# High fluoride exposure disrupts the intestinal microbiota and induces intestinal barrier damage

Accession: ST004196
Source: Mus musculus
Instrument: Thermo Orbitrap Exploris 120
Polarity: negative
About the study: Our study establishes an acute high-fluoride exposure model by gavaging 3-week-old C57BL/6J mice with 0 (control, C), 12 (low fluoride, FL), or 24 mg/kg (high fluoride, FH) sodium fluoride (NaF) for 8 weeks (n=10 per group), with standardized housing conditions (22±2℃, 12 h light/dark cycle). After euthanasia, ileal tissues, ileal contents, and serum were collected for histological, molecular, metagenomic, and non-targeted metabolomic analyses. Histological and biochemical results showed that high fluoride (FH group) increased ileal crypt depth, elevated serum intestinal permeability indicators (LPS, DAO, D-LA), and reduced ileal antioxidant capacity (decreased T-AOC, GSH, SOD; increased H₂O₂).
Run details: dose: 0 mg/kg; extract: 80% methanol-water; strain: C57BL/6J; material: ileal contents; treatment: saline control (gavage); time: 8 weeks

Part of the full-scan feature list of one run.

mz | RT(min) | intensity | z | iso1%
335.1161 | 3.83 | 3.5e6 | - | -
289.1648 | 3.83 | 1.1e6 | - | -
165.0553 | 3.83 | 8.7e5 | - | -
395.0796 | 3.83 | 7.3e5 | - | -
187.8606 | 3.83 | 6.7e5 | - | -
259.1180 | 3.83 | 5.6e5 | - | -
423.1681 | 3.83 | 4.8e5 | - | -
284.1495 | 3.83 | 4.8e5 | - | -
236.0922 | 3.83 | 1.3e6 | 1 | 11
489.3207 | 3.83 | 5.7e5 | 1 | 40
209.0449 | 3.83 | 5.3e5 | - | -
361.1295 | 3.83 | 5.0e5 | - | -
301.1073 | 3.83 | 4.6e5 | - | -
334.1321 | 3.84 | 3.7e6 | 1 | 16
327.0865 | 3.84 | 2.1e6 | 1 | 21
395.2065 | 3.84 | 1.6e6 | 1 | 16
543.1867 | 3.84 | 7.3e5 | 1 | 55
317.1046 | 3.84 | 6.2e5 | - | -
258.1340 | 3.84 | 1.8e6 | 1 | 13
349.2009 | 3.84 | 1.5e6 | 1 | 29
228.1235 | 3.84 | 1.2e6 | 1 | 18
211.0607 | 3.84 | 1.0e6 | - | -
571.2172 | 3.84 | 7.5e5 | - | -
336.1189 | 3.84 | 5.8e5 | - | -
189.8577 | 3.84 | 4.7e5 | - | -
89.0242 | 3.85 | 3.1e6 | - | -
521.3585 | 3.85 | 2.9e6 | 1 | 31
393.0638 | 3.85 | 2.6e6 | 1 | 20
171.0658 | 3.85 | 6.1e5 | - | -
317.1152 | 3.85 | 5.6e5 | - | -
527.1553 | 3.85 | 5.5e5 | 1 | 29
526.2468 | 3.85 | 5.4e5 | - | -
287.1493 | 3.85 | 1.1e6 | 1 | 16
245.0926 | 3.85 | 1.1e6 | 1 | 19
240.1235 | 3.85 | 6.4e5 | - | -
535.0905 | 3.86 | 9.7e5 | 1 | 32
376.1424 | 3.86 | 3.3e6 | 1 | 18
231.1232 | 3.86 | 1.9e6 | 1 | 14
507.2588 | 3.86 | 1.6e6 | 1 | 33
254.1392 | 3.86 | 1.0e6 | 1 | 18
359.1248 | 3.86 | 4.8e5 | - | -
439.2692 | 3.87 | 1.1e6 | 1 | 26
381.1001 | 3.87 | 8.0e5 | - | -
164.0349 | 3.87 | 5.5e5 | - | -
379.2115 | 3.87 | 2.8e6 | 1 | 22
265.0711 | 3.87 | 1.7e6 | 1 | 15
302.1599 | 3.87 | 5.8e5 | - | -
513.2334 | 3.88 | 2.0e6 | - | -
646.3254 | 3.88 | 9.8e5 | 1 | 29
348.1476 | 3.88 | 6.5e5 | 1 | 16
571.3507 | 3.88 | 5.2e5 | 1 | 41
315.1231 | 3.88 | 3.6e6 | 1 | 18
239.0919 | 3.88 | 1.4e6 | 1 | 11
204.0661 | 3.88 | 8.1e5 | 1 | 16
197.0815 | 3.88 | 7.8e5 | - | -
499.1968 | 3.88 | 5.2e5 | - | -
299.1493 | 3.88 | 4.5e5 | - | -
565.3867 | 3.89 | 1.4e6 | - | -
268.1184 | 3.89 | 1.2e6 | 1 | 14
573.2458 | 3.89 | 9.1e5 | 1 | 37
337.0381 | 3.89 | 4.5e5 | - | -
241.1076 | 3.89 | 2.1e6 | 1 | 12
362.1632 | 3.89 | 6.3e5 | 1 | 20
417.1581 | 3.89 | 5.6e5 | 1 | 29
484.2733 | 3.90 | 1.9e6 | 1 | 44
347.1159 | 3.90 | 1.8e6 | 1 | 18
377.1958 | 3.90 | 1.1e6 | 1 | 22
473.2568 | 3.90 | 6.8e5 | 1 | 28
609.3858 | 3.90 | 3.3e6 | 1 | 38
599.3569 | 3.90 | 1.2e6 | 1 | 40
185.0815 | 3.90 | 6.9e5 | - | -
601.2275 | 3.90 | 5.5e5 | - | -
365.2323 | 3.91 | 1.0e6 | 1 | 25
515.2683 | 3.91 | 8.8e5 | - | -
483.2589 | 3.91 | 6.7e5 | - | -
297.6145 | 3.91 | 6.4e5 | - | -
597.3208 | 3.91 | 5.6e5 | 1 | 30
501.2517 | 3.91 | 5.3e5 | - | -
243.0770 | 3.91 | 1.1e6 | 1 | 17
519.3431 | 3.91 | 4.9e5 | 1 | 32
542.3225 | 3.91 | 1.4e6 | 1 | 35
256.1549 | 3.91 | 1.0e6 | - | -
216.1236 | 3.91 | 9.0e5 | - | -
411.2379 | 3.91 | 4.9e5 | - | -
580.4321 | 3.92 | 1.5e6 | 1 | 36
455.2640 | 3.92 | 6.2e5 | 1 | 27
241.1440 | 3.92 | 5.7e5 | 1 | 15
351.2168 | 3.92 | 5.4e5 | - | -
254.1392 | 3.92 | 3.6e6 | 1 | 13
343.2116 | 3.92 | 1.1e6 | 1 | 23
395.1159 | 3.92 | 9.1e5 | 1 | 24
480.2954 | 3.92 | 5.3e5 | - | -
319.1212 | 3.93 | 1.0e6 | - | -
569.3349 | 3.93 | 5.0e5 | 1 | 41
375.1653 | 3.93 | 1.9e6 | 1 | 16
401.1262 | 3.93 | 8.4e5 | 1 | 23
285.1126 | 3.94 | 3.3e6 | 1 | 18
427.2326 | 3.94 | 1.0e6 | 1 | 27
245.1388 | 3.94 | 9.7e5 | 1 | 15
218.0488 | 3.94 | 7.3e5 | - | -
